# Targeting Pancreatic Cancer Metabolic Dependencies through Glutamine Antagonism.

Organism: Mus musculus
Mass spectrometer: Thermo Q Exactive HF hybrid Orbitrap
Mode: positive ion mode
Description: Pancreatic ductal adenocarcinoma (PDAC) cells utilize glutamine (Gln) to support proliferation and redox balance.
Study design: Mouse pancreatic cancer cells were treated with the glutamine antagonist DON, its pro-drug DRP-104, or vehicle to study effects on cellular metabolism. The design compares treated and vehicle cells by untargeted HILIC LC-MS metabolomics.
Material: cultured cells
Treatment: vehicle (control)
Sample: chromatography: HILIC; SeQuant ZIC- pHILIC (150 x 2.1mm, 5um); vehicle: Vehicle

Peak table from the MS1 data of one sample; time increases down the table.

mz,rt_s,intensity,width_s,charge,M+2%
212.0385,1701,6.5e4,15,-,-
252.0482,1706,3.4e4,11,-,-
121.9527,1712,3.4e4,36,-,-
121.9662,1715,1.1e5,10,-,-
212.1491,1716,3.7e4,10,-,-
252.0483,1726,4.0e4,28,-,-
212.1518,1728,5.7e4,11,-,-
212.1505,1741,6.7e4,30,-,-
103.9557,1744,6.5e4,47,-,-
121.9663,1746,1.0e5,24,-,-
252.0483,1746,4.0e4,39,-,-
121.9528,1746,3.4e4,11,-,-
212.0404,1748,5.4e4,14,-,-
121.9539,1752,3.4e4,10,-,-
121.9559,1765,3.1e4,8,-,-
212.0401,1774,6.3e4,7,-,-
103.9558,1776,5.6e4,28,-,-
121.9552,1778,3.4e4,18,-,-
121.9542,1780,3.3e4,10,-,-
121.9662,1789,1.1e5,18,-,-
252.0483,1789,3.3e4,27,-,-
212.1530,1792,3.6e4,7,-,-
